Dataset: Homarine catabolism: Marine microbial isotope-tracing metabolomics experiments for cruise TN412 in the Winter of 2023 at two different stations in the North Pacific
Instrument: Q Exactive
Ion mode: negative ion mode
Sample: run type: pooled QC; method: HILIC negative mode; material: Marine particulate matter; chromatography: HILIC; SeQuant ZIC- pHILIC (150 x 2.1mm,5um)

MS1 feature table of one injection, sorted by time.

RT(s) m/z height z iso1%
917 92.032 1.4e5 - -
918 226.054 1.8e5 - -
919 103.998 4.2e5 - -
919 61.115 2.9e5 - -
919 69.008 5.4e5 - -
919 162.066 5.4e5 - -
919 67.029 5.0e5 - -
919 98.023 4.9e5 - -
919 138.066 4.9e5 - -
919 99.019 4.8e5 - -
919 186.078 4.3e5 - -
919 144.056 4.3e5 - -
919 161.046 4.3e5 - -
919 125.035 4.0e5 - -
919 111.019 3.9e5 - -
919 177.078 3.9e5 - -
919 134.071 3.3e5 - -
919 137.035 3.2e5 - -
919 152.046 3.0e5 - -
919 135.030 2.8e5 - -
919 146.035 2.8e5 - -
919 94.004 2.7e5 - -
919 158.046 2.6e5 - -
919 96.008 2.6e5 - -
919 104.024 2.6e5 - -
919 190.073 2.6e5 - -
919 198.078 2.5e5 - -
919 98.035 2.5e5 - -
919 73.028 2.4e5 - -
919 113.035 2.3e5 - -
919 202.073 2.2e5 - -
919 150.030 2.2e5 - -
919 201.078 2.1e5 - -
919 137.046 1.7e5 - -
919 162.078 1.6e5 - -
919 169.051 1.6e5 - -
919 151.062 1.6e5 - -
919 196.062 1.5e5 - -
919 160.062 1.4e5 - -
920 135.055 3.6e5 - -
920 187.062 3.6e5 - -
920 133.040 3.3e5 - -
920 216.089 3.2e5 - -
920 174.066 2.6e5 - -
920 94.029 2.5e5 - -
920 166.061 2.4e5 - -
920 133.059 2.0e5 - -
920 188.057 1.9e5 - -
920 200.094 1.9e5 - -
920 157.123 1.3e5 - -
922 135.944 1.9e5 - -
923 182.047 5.3e4 - -
924 76.969 1.6e5 - -
925 96.056 2.6e5 - -
925 115.039 1.1e5 - -
925 238.879 1.0e5 - -
925 84.044 9.4e4 - -
925 119.043 6.9e4 - -
925 88.003 6.1e4 - -
926 174.078 1.3e5 - -
926 158.035 1.0e5 - -
926 94.040 9.8e4 - -
926 241.084 6.4e4 - -
926 128.034 6.0e4 - -
927 154.965 1.0e5 - -
927 135.019 8.0e4 - -
927 165.041 7.5e4 - -
927 239.105 7.1e4 - -
927 172.070 7.0e4 - -
927 146.046 5.6e4 - -
927 69.016 5.3e4 - -
928 134.071 2.1e5 - -
928 121.059 8.6e4 - -
928 152.082 6.7e4 - -
928 122.054 6.4e4 - -
928 96.044 6.2e4 - -
928 189.041 6.0e4 - -
928 174.042 5.7e4 - -
928 336.834 4.7e4 - -
929 172.051 6.8e4 - -
929 191.019 6.6e4 - -
930 87.044 2.1e5 - -
930 121.029 9.8e4 - -
930 71.013 6.9e4 - -
930 272.855 4.9e4 - -
931 210.908 7.8e4 - -
931 249.970 5.5e4 - -
933 176.932 1.4e5 - -
933 61.002 1.3e5 - -
934 117.019 1.1e5 - -
935 128.967 1.5e5 - -
935 224.094 5.5e4 - -
935 124.014 5.0e4 - -
935 125.054 4.8e4 - -
936 61.017 3.4e5 - -
936 95.979 6.9e4 - -
936 138.019 7.7e4 - -
936 61.027 7.6e4 - -
936 94.963 5.1e4 - -
938 218.105 6.7e4 - -
938 219.088 5.9e4 - -
938 242.105 5.9e4 - -
939 119.048 6.7e4 - -
939 61.036 6.7e4 - -
939 178.073 5.9e4 - -
939 112.051 4.9e4 - -
940 194.930 8.8e4 - -
940 64.005 6.5e4 - -
940 61.037 5.0e4 - -
941 214.081 8.9e4 - -
942 61.004 8.5e4 - -
942 129.030 7.2e4 - -
942 141.020 6.0e4 - -
942 203.057 5.9e4 - -
943 121.028 8.2e4 - -
943 85.028 7.5e4 - -
944 237.089 6.3e4 - -
944 158.054 6.2e4 - -
944 144.019 6.0e4 - -
944 123.038 5.6e4 - -
945 110.035 4.4e5 - -
945 89.013 3.1e5 - -
945 117.020 1.4e5 - -
945 142.040 1.3e5 - -
945 205.073 1.2e5 - -
945 72.992 8.9e4 - -
945 182.047 7.9e4 - -
945 190.062 6.1e4 - -
945 93.019 6.0e4 - -
945 99.055 5.5e4 - -
945 153.030 5.1e4 - -
945 174.042 4.8e4 - -
945 189.041 4.7e4 - -
946 107.024 5.6e5 - -
946 80.964 5.0e5 - -
946 132.983 3.2e5 - -
946 146.054 9.8e4 - -
946 123.030 8.7e4 - -
946 112.051 6.6e4 - -
946 103.029 5.8e4 - -
946 80.000 5.7e4 - -
946 126.019 4.9e4 - -
946 112.984 4.7e4 - -
947 109.003 5.8e4 - -
949 120.019 1.8e5 - -
949 213.089 9.2e4 - -
949 136.014 5.6e4 - -
951 137.046 1.4e5 - -
951 164.065 7.3e4 - -
951 168.041 6.4e4 - -
951 151.070 5.2e4 - -
952 61.017 4.5e5 - -
952 199.062 7.8e4 - -
954 166.054 1.6e5 - -
954 175.024 1.4e5 - -
954 199.073 8.0e4 - -
954 220.084 5.0e4 - -
954 61.005 4.7e4 - -
955 214.081 1.3e5 - -
955 61.027 6.4e4 - -
955 134.054 5.8e4 - -
955 240.089 5.8e4 - -
955 269.116 5.3e4 - -
955 192.077 5.0e4 - -
955 215.068 4.9e4 - -
955 246.100 4.9e4 - -
956 206.068 4.6e4 - -
957 133.984 9.8e4 - -
958 156.942 1.4e5 - -
958 61.036 7.1e4 - -
958 237.124 4.7e4 - -
959 117.020 1.4e5 - -
959 182.056 5.5e4 - -
960 218.068 7.1e4 - -
960 181.051 4.7e4 - -
961 197.083 5.2e4 - -
962 112.998 6.8e4 - -
962 135.038 6.0e4 - -
963 121.028 9.1e4 - -
964 208.950 5.2e4 - -
964 110.037 4.7e4 - -
965 76.990 3.4e5 - -
965 100.003 7.8e4 - -
965 137.071 5.8e4 - -
966 80.011 6.9e4 - -
967 124.014 5.7e4 - -
967 131.060 5.5e4 - -
968 117.020 1.3e5 - -
968 213.089 9.7e4 - -
968 64.018 5.3e4 - -
968 224.094 5.0e4 - -
968 149.071 4.7e4 - -
969 95.024 5.3e5 - -
969 159.067 5.0e5 1 13
969 124.051 4.8e5 - -
969 108.019 4.2e5 - -
969 116.024 3.3e5 - -
969 98.035 1.5e5 - -
969 114.019 1.4e5 - -
969 108.039 1.4e5 - -
